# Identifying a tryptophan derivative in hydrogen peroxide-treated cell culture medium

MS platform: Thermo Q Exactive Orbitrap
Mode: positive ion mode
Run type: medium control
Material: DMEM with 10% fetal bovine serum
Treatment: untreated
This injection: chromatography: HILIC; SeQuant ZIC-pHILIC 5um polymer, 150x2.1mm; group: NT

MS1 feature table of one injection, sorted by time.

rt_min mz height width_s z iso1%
3.07 268.211 9.1e4 12 - -
3.07 267.158 9.0e4 31 - -
3.07 239.164 8.9e4 13 - -
3.07 311.205 8.4e4 9 - -
3.07 224.127 7.7e4 10 - -
3.07 204.105 7.6e4 10 - -
3.07 169.086 7.2e4 17 - -
3.07 181.122 7.0e4 31 - -
3.07 269.174 6.8e4 24 - -
3.07 227.127 5.8e4 27 - -
3.07 787.667 5.2e4 20 - -
3.10 213.215 3.1e5 7 1 12
3.10 351.155 2.8e5 19 1 22
3.10 482.359 2.2e5 19 1 32
3.10 267.180 2.2e5 12 - -
3.10 123.081 2.1e5 21 - -
3.10 494.323 1.8e5 17 1 28
3.10 253.979 1.7e5 35 - -
3.10 149.059 1.5e5 10 - -
3.10 360.977 1.4e5 25 - -
3.10 480.344 1.3e5 19 - -
3.10 564.358 1.2e5 13 - -
3.10 230.211 1.2e5 12 - -
3.10 211.096 1.2e5 10 - -
3.10 371.326 1.1e5 10 - -
3.10 239.030 1.0e5 12 - -
3.10 292.174 8.5e4 12 - -
3.10 438.297 7.7e4 12 - -
3.10 332.084 7.0e4 10 - -
3.10 206.117 6.3e4 8 - -
3.10 141.091 6.1e4 26 - -
3.10 137.096 6.1e4 20 - -
3.10 608.384 5.6e4 12 - -
3.10 357.955 5.5e4 7 - -
3.10 310.103 5.4e4 7 - -
3.10 285.169 5.0e4 8 - -
3.10 223.132 3.7e4 16 - -
3.12 211.132 1.0e5 20 - -
3.12 97.065 7.8e4 32 - -
3.12 314.216 7.5e4 14 - -
3.12 121.101 7.5e4 25 - -
3.12 186.148 7.0e4 14 - -
3.12 179.106 5.9e4 28 - -
3.12 290.159 5.5e4 9 - -
3.12 337.235 5.1e4 10 - -
3.12 111.081 4.2e4 11 - -
3.14 196.144 1.9e5 11 - -
3.14 468.307 1.3e5 14 - -
3.14 257.221 6.3e4 10 - -
3.14 204.101 6.0e4 10 - -
3.14 225.135 5.8e4 12 - -
3.14 241.143 5.6e4 29 - -
3.17 360.060 2.2e5 10 - -
3.17 520.331 1.9e5 13 - -
3.17 223.154 1.7e5 12 - -
3.17 224.019 1.6e5 11 - -
3.17 214.157 1.5e5 11 - -
3.17 303.173 1.3e5 10 - -
3.17 220.144 1.3e5 12 - -
3.17 240.180 1.2e5 10 - -
3.17 285.093 1.1e5 16 - -
3.17 204.138 1.1e5 15 - -
3.17 425.311 7.7e4 7 - -
3.17 252.122 7.1e4 11 - -
3.17 246.169 6.2e4 17 - -
3.17 169.133 5.7e4 18 - -
3.17 294.133 5.4e4 8 - -
3.17 307.180 5.3e4 8 - -
3.17 182.117 5.0e4 18 - -
3.17 131.081 4.8e4 7 - -
3.17 199.169 4.7e4 31 - -
3.17 277.106 4.7e4 5 - -
3.19 476.305 3.5e5 11 1 24
3.19 183.101 3.0e5 11 - -
3.19 198.185 2.6e5 9 - -
3.19 270.190 2.4e5 8 - -
3.19 130.032 1.9e5 15 - -
3.19 340.232 1.8e5 9 - -
3.19 230.247 1.8e5 12 - -
3.19 257.106 1.6e5 11 - -
3.19 369.351 1.5e5 18 1 30
3.19 192.101 1.3e5 9 - -
3.19 323.205 1.2e5 9 - -
3.19 234.148 1.2e5 14 - -
3.19 172.146 9.9e4 8 - -
3.19 253.164 9.9e4 11 - -
3.19 227.163 8.9e4 14 - -
3.19 208.169 8.2e4 9 - -
3.19 295.056 8.2e4 12 - -
3.19 237.169 8.0e4 9 - -
3.19 155.106 7.7e4 26 - -
3.19 89.071 7.3e4 12 - -
3.19 169.122 7.2e4 16 - -
3.19 181.158 7.2e4 12 - -
3.19 556.396 7.0e4 14 - -
3.19 158.074 7.0e4 8 - -
3.19 204.122 6.8e4 6 - -
3.19 400.243 6.7e4 18 - -
3.19 260.185 6.6e4 17 - -
3.19 163.148 6.2e4 11 - -
3.19 331.955 5.8e4 41 - -
3.19 200.085 5.8e4 7 - -
3.19 245.174 5.7e4 6 - -
3.19 325.221 5.5e4 7 - -
3.19 302.304 4.5e4 15 - -
3.19 188.164 4.3e4 8 - -
3.19 272.773 4.1e4 8 - -
3.19 444.403 3.9e4 13 - -
3.21 175.090 3.7e5 9 - -
3.21 322.185 2.9e5 8 - -
3.21 172.133 2.8e5 15 - -
3.21 266.172 2.5e5 8 - -
3.21 299.109 2.4e5 8 - -
3.21 259.117 2.3e5 8 - -
3.21 289.248 2.2e5 8 - -
3.21 218.138 1.9e5 15 - -
3.21 191.091 1.9e5 8 - -
3.21 279.169 1.5e5 11 - -
3.21 336.119 1.2e5 15 - -
3.21 180.174 1.1e5 8 - -
3.21 173.081 9.8e4 9 - -
3.21 253.046 6.7e4 11 - -
3.21 218.081 5.9e4 8 - -
3.21 144.102 5.6e4 11 - -
3.21 190.122 5.1e4 11 - -
3.21 275.203 4.8e4 8 - -
3.21 155.070 4.3e4 5 - -
3.21 90.055 4.0e4 6 - -
3.24 282.072 3.2e5 12 - -
3.24 194.154 9.4e4 20 - -
3.24 176.070 8.6e4 8 - -
3.24 203.084 7.5e4 8 - -
3.24 217.118 6.9e4 6 - -
3.24 179.127 6.1e4 5 - -
3.24 450.320 5.5e4 9 - -
3.24 237.014 5.4e4 8 - -
3.24 224.091 5.1e4 5 - -
3.24 237.123 4.9e4 9 - -
3.24 243.170 3.1e4 6 - -
3.26 209.138 1.8e5 16 - -
3.26 226.164 8.2e4 6 - -
3.26 371.226 8.1e4 8 - -
3.26 207.112 8.0e4 9 - -
3.26 228.105 6.6e4 8 - -
3.26 268.175 5.9e4 8 - -
3.26 371.253 5.3e4 8 - -
3.26 307.095 5.1e4 20 - -
3.26 240.231 4.7e4 11 - -
3.26 179.118 4.4e4 20 - -
3.26 284.196 3.6e4 8 - -
3.26 122.097 3.5e4 6 - -
3.26 265.111 3.2e4 8 - -
3.28 117.091 1.1e5 9 - -
3.28 211.144 1.0e5 11 - -
3.28 211.122 8.1e4 14 - -
3.28 247.153 7.9e4 8 - -
3.28 229.118 6.2e4 6 - -
3.28 240.159 3.3e4 6 - -
3.30 190.089 3.3e5 8 - -
3.30 348.310 7.9e4 17 - -
3.30 194.096 6.7e4 6 - -
3.30 256.706 6.6e4 18 - -
3.30 232.154 5.1e4 13 - -
3.30 165.102 4.4e4 12 - -
3.30 233.914 3.6e4 5 - -
3.32 212.164 3.8e5 6 - -
3.32 245.185 3.4e5 10 - -
3.32 327.200 3.4e5 9 1 12
3.32 165.031 2.4e5 7 - -
3.32 187.107 2.4e5 7 - -
3.32 186.112 2.2e5 9 - -
3.32 179.063 1.7e5 18 - -
3.32 128.107 1.2e5 9 - -
3.32 164.074 1.0e5 7 - -
3.32 135.102 1.0e5 9 - -
3.32 220.133 8.5e4 21 - -
3.32 182.081 7.7e4 11 - -
3.32 248.127 7.5e4 7 - -
3.32 115.076 5.6e4 27 - -
3.32 252.202 5.3e4 7 - -
3.32 246.182 4.8e4 6 - -
3.32 383.733 4.7e4 9 - -
3.32 236.127 4.2e4 10 - -
3.32 326.216 3.8e4 5 - -
3.32 199.053 2.9e4 16 - -
3.35 142.097 3.7e5 7 - -
3.35 97.076 3.0e5 6 - -
3.35 184.108 2.8e5 7 - -
3.35 274.273 2.8e5 20 1 15
3.35 122.071 2.2e5 6 - -
3.35 113.071 2.1e5 6 - -
3.35 262.164 2.1e5 8 - -
3.35 156.102 1.9e5 8 - -
3.35 87.056 1.7e5 9 - -
3.35 167.106 1.6e5 13 - -
3.35 128.082 1.5e5 7 - -
3.35 136.087 1.5e5 10 - -
3.35 197.117 1.4e5 10 - -
3.35 85.077 1.4e5 8 - -
3.35 185.117 1.3e5 12 - -
